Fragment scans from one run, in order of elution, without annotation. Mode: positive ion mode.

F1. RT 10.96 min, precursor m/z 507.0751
498.745:59 489.459:46 489.222:71 487.251:96 465.040:61 447.269:52 429.302:714 425.245:68 422.193:95 421.177:260 385.240:55 382.122:130 381.132:608 351.082:104 350.114:146 349.131:999 300.160:48 299.120:550 287.121:69 259.038:65 243.082:85 192.971:45 171.045:57

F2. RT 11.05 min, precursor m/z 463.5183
454.142:97 448.201:53 447.268:124 446.287:155 445.257:140 444.231:203 443.673:48 442.696:42 435.268:57 429.279:50 399.182:45 389.897:43 385.283:300 384.336:177 378.267:59 377.228:179 375.148:47 364.313:82 339.161:44 338.142:196 337.146:999 323.099:85 319.135:40 267.113:44 256.091:77 243.134:44 215.117:150 199.106:133

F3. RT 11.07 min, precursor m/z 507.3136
498.882:71 490.332:198 489.297:273 488.288:78 487.304:99 483.382:59 471.264:69 470.199:104 447.200:57 433.176:66 429.311:965 422.219:67 421.237:373 385.293:118 382.214:94 381.144:999 362.202:57 351.197:184 350.115:149 349.179:942 301.202:90 300.228:117 299.161:493 287.141:70 259.139:86 243.127:206 193.006:63 171.078:79

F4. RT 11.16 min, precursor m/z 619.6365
539.309:136 501.316:54 500.326:339 499.345:999

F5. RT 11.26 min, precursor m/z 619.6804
561.362:99 540.311:41 539.335:171 500.306:280 499.323:999

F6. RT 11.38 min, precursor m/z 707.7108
589.334:55 588.368:317 587.382:999

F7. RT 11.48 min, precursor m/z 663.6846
646.449:56 583.379:51 545.367:63 544.306:305 543.355:999 482.267:67 481.223:202

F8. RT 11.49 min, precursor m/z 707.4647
690.379:49 589.330:67 588.382:270 587.370:999 526.256:58 525.240:269

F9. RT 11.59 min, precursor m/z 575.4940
558.207:237 557.398:63 557.154:110 556.420:120 556.156:109 555.949:65 553.617:66 547.082:90 532.616:67 531.302:63 530.152:136 529.251:115 528.276:89 514.116:132 501.462:67 495.304:113 494.088:64 462.324:68 456.263:296 455.278:661 404.226:68 394.112:88 393.219:999 367.709:64 362.241:64 295.035:62 283.101:71 208.022:65

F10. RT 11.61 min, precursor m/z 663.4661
661.426:50 645.417:56 645.162:101 644.300:60 643.246:42 607.265:51 551.223:47 550.272:293 549.238:999 544.333:121 543.350:804 481.228:236 450.304:82 449.212:279 354.188:84 337.169:147 336.120:756 196.025:47

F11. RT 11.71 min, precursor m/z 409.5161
393.207:111 392.229:321 391.225:999 390.223:131 381.213:127 379.135:111 378.164:237 373.228:125 351.257:194 335.124:408 334.123:306 322.176:140 321.182:261 309.194:125 290.127:98 285.196:106 284.291:117 283.098:202 269.088:202 268.154:448 267.173:676 266.208:103 265.159:98 249.127:125 229.133:133 211.128:159 209.095:111 190.098:96

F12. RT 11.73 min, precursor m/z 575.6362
573.430:192 567.184:205 566.912:328 559.356:344 559.090:170 558.278:343 557.292:405 556.331:388 555.937:213 552.994:154 541.985:291 532.606:210 529.975:168 529.373:182 528.359:187 517.247:253 495.208:191 477.128:303 456.341:499 455.273:999 418.123:196 413.346:159 412.301:154 393.214:416 335.095:216 332.085:453 326.234:196 238.026:177

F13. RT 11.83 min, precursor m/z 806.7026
647.258:68 646.228:275 645.256:999 546.208:118 545.214:324 402.170:45 386.159:41 385.193:187 384.170:871 284.075:43 266.092:126

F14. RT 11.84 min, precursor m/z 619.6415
603.895:196 603.403:124 603.132:147 602.209:286 601.376:126 589.291:183 583.304:182 576.092:109 575.349:157 574.381:126 573.134:124 569.741:104 541.458:138 541.095:102 539.249:161 535.155:102 531.745:94 519.359:105 501.185:113 500.294:601 499.307:999 475.234:107 473.242:100 405.086:99 388.102:168 370.244:117 332.056:133 243.151:106

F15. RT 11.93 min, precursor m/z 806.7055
647.231:44 646.256:243 645.260:999 546.194:71 545.231:358 402.166:57 385.149:171 384.136:759 284.134:40 266.083:119

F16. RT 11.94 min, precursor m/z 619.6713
617.899:47 603.284:124 602.570:76 602.295:122 601.342:156 600.547:90 600.230:81 582.040:56 576.273:55 575.388:45 561.245:52 560.258:62 539.306:66 519.346:52 515.279:45 501.293:64 500.326:320 499.340:999 474.209:42 455.363:58 449.201:51 437.145:65 410.188:41 385.135:45 363.211:47 309.078:60 287.089:46 237.777:44

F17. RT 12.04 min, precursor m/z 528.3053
511.404:107 510.443:241 509.302:119 493.407:43 492.452:50 300.243:67 273.239:137 272.181:999 198.116:195

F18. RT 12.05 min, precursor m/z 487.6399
483.492:157 478.302:170 471.395:262 471.172:579 470.459:341 470.263:734 469.311:781 468.317:999 467.336:217 452.385:304 451.349:329 446.204:196 445.195:378 443.287:490 442.192:207 429.260:306 427.292:456 426.387:415 415.445:167 409.223:163 407.289:505 368.276:143 344.326:239 328.368:186 315.220:221 305.230:198 303.176:217 212.077:143

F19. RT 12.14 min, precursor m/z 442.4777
425.331:52 424.461:112 301.281:99 300.248:339 282.307:142 187.223:129 186.201:999

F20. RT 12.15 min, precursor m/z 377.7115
348.196:82 335.176:99 294.209:106 293.221:617 283.170:99 279.139:108 253.165:413 252.117:157 251.171:465 225.090:134 223.165:145 211.166:174 210.167:87 209.096:154 198.073:97 197.138:336 185.164:200 183.122:145 173.150:80 172.131:182 171.100:999 169.154:85 159.133:875 158.140:92 157.105:576 155.092:98 142.140:113 129.100:79

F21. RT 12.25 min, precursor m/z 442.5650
425.411:228 424.294:245 423.293:132 406.336:55 310.054:57 301.195:110 300.225:294 283.236:56 282.284:150 273.220:44 265.105:46 256.099:47 205.078:77 187.193:100 186.179:999 157.055:51

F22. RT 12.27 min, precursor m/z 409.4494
392.299:56 391.291:195 321.173:63 285.143:65 281.237:53 270.146:166 269.168:999 267.160:91 265.183:44 253.189:54 251.162:92 245.154:52 241.143:44 225.168:70 212.167:101 211.163:603 209.160:44 199.140:89 173.165:52 123.165:60

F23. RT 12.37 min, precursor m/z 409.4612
392.259:56 391.310:275 351.250:45 321.191:89 285.087:103 284.166:67 283.170:45 270.145:91 269.177:999 267.134:86 266.218:44 265.098:86 251.159:168 245.068:75 241.135:75 225.146:55 212.120:156 211.125:672 199.060:50 195.124:40 175.040:53

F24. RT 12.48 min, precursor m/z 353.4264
335.219:275 334.143:999 324.304:344 309.364:60 308.272:67 292.962:134 278.334:94 276.241:223 256.146:193 251.021:100 239.210:85 238.116:259 235.085:140 234.241:196 225.989:58 212.897:112 212.022:131 187.053:165 177.111:136 174.928:90 172.084:188 171.082:109 135.084:70

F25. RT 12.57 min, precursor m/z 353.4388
336.331:208 335.271:154 334.130:999 314.084:109 311.093:97 310.169:190 305.118:86 286.115:100 285.027:128 265.063:94 263.084:109 256.867:95 254.147:104 250.084:120 227.076:101 226.209:86 177.022:160 175.222:188 147.116:121 109.128:97

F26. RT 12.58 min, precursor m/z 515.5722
507.329:92 499.238:136 498.414:317 497.339:200 496.327:270 495.317:66 489.162:64 483.432:50 480.412:88 469.299:106 459.376:56 458.330:305 457.348:999 456.260:101 451.027:53 449.915:56 449.242:48 435.416:61 415.260:194 395.338:91 376.144:70 372.262:54 366.359:50 350.728:50 350.263:110 349.169:49 337.204:57 258.232:146

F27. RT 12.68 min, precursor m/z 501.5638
493.258:159 492.171:194 485.268:923 484.408:275 484.154:156 483.278:819 482.883:269 482.356:999 469.189:203 461.069:226 457.069:246 456.234:242 455.348:235 454.294:155 443.380:340 443.060:196 441.254:192 439.211:261 433.040:198 431.405:173 429.154:171 421.177:174 403.243:369 402.231:353 387.222:184 335.098:172 305.153:229 254.159:193

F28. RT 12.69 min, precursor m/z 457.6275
439.331:42 438.380:55 367.428:236 366.425:999 212.265:238

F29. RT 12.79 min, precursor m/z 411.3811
394.267:103 393.263:478 375.228:67 351.239:76 341.147:144 327.162:184 323.166:128 313.194:56 309.123:53 295.151:76 288.166:50 287.130:295 286.154:123 285.135:999 281.214:73 270.044:57 269.116:216 267.084:245 245.088:66 241.066:47 233.113:69 231.167:53 227.073:117 219.116:53 215.011:63 205.127:97 201.077:51 193.045:54

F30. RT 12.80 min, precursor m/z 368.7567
357.210:261 351.303:999 350.964:934 350.354:795 349.252:370 345.740:540 342.115:342 339.272:320 326.969:376 322.202:454 313.178:270 307.241:788 289.183:692 282.209:977 271.085:719 269.007:580 265.085:483 264.147:427 242.241:258 241.084:601 215.209:348 205.240:423 201.116:308 199.116:255 185.147:337 175.084:336 172.990:564 151.177:934

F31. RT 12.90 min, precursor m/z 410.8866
393.253:65 392.275:78 391.291:195 383.206:53 382.236:270 381.260:999 351.256:56 286.152:54 285.134:338 284.159:294 283.169:83 269.119:60 268.191:71 267.186:294 249.162:43 227.154:48

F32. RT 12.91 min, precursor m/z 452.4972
433.303:69 312.348:999

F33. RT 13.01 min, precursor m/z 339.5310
322.286:202 321.283:999 304.303:115 303.286:351 283.211:46 269.175:62 255.192:101 241.168:110 227.214:66 223.223:45 213.160:69 209.184:63 199.127:57 163.178:40 143.155:42

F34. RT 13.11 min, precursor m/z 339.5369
329.022:44 322.285:141 321.262:999 304.376:69 303.297:289 269.104:116 265.246:95 255.127:118 227.084:55 213.119:66 199.075:135 185.132:59 171.161:67 157.163:63 153.178:75 111.123:63

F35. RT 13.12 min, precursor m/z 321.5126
308.960:118 304.256:118 303.267:999 302.167:316 265.130:328 253.144:137 234.219:75 221.126:117 208.147:109 203.147:86 179.065:489 159.083:65 131.084:96

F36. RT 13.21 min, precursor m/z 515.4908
436.400:55 435.312:183 396.342:182 395.311:999 347.307:41 207.069:41

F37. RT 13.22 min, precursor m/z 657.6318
640.471:66 639.325:92 638.289:55 625.163:45 611.202:64 610.258:78 601.272:42 569.482:67 507.522:43 503.232:89 488.272:52 479.179:80 459.147:65 447.208:107 405.209:43 376.276:183 375.179:999 359.234:58 349.039:42 331.095:178 317.022:43 287.090:62

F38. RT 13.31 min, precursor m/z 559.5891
480.289:75 479.303:230 440.335:227 439.333:999

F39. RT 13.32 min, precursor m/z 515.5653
497.216:82 496.281:53 457.258:40 436.341:294 435.427:132 435.250:663 411.290:76 397.238:45 396.315:210 395.350:999 349.216:72 347.257:60 300.201:46 242.077:41 207.096:202

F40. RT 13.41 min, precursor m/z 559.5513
480.287:63 479.323:281 455.372:87 441.330:46 440.376:225 439.354:999

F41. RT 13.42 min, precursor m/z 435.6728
419.269:280 418.364:999 417.370:434 409.264:137 406.289:217 404.210:146 399.250:154 391.261:828 388.999:135 381.084:130 379.226:177 375.334:302 375.089:152 351.052:190 348.259:296 341.068:198 336.279:163 326.053:133 321.210:289 311.213:143 281.709:130 269.179:142 239.100:481 214.127:150 199.134:209 183.009:189 155.081:158 133.059:234

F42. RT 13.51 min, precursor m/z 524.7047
507.409:40 506.458:64 300.264:191 282.236:87 269.266:144 268.269:999

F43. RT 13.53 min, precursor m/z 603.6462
524.346:73 523.341:209 484.319:259 483.374:999

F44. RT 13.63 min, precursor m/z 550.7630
532.514:102 371.255:68 370.269:113 300.225:122 295.305:216 294.276:999 282.238:101

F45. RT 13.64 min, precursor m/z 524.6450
508.413:90 507.379:68 506.307:118 504.597:42 479.267:49 478.306:53 463.242:43 460.428:51 427.279:62 358.679:48 327.196:64 301.229:48 300.295:346 283.275:118 282.284:141 270.243:377 269.200:162 268.285:999 266.237:62 250.238:44

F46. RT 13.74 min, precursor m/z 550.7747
533.448:44 532.508:92 507.350:41 301.292:43 300.216:184 296.264:55 295.279:203 294.269:999 282.345:72

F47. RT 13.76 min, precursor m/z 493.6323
477.337:698 476.358:371 476.132:340 475.233:484 463.375:197 456.377:183 453.234:309 451.231:230 449.250:395 448.314:536 439.231:420 435.203:474 433.304:159 420.320:283 419.316:999 413.380:234 408.834:178 393.112:201 392.277:196 391.278:506 379.242:352 361.164:448 323.255:168 319.321:163 281.125:164 279.116:165 264.254:164 206.152:160

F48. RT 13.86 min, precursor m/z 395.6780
378.288:255 377.292:923 337.286:63 335.253:102 326.278:61 325.235:118 321.264:53 312.231:198 311.217:999 308.187:51 307.219:209 297.219:63 294.180:117 293.210:456 283.171:49 271.171:150 270.158:89 269.163:432 268.131:51 265.089:52 253.153:108 252.215:55 251.223:239 241.191:82 215.116:54 213.101:52 211.126:43 199.143:47

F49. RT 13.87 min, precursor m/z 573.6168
557.460:208 556.466:999 555.361:97 554.445:49 539.562:269 538.482:498 535.385:46 527.240:49 526.433:89 510.490:55 501.281:57 455.387:187 394.421:54 376.249:91 292.220:42 291.151:55 281.217:51 280.282:165 277.269:52 276.214:178 259.230:74

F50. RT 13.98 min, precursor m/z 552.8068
534.557:67 300.286:157 297.287:214 296.273:999 282.277:87

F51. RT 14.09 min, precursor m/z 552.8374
534.506:68 477.310:46 300.297:161 297.315:233 296.300:999 282.268:83

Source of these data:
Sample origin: Fungi
Mass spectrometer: amaZon X
Preparation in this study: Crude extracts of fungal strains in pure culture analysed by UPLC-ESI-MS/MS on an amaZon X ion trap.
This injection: material: crude extract of pure fungal culture; setting: root endosphere isolate; method: UPLC-ESI-MS/MS, amaZon X
Study: Metabolomics-based chemotaxonomy of root endophytic fungi - UPLC-ESI-MS/MS dataset
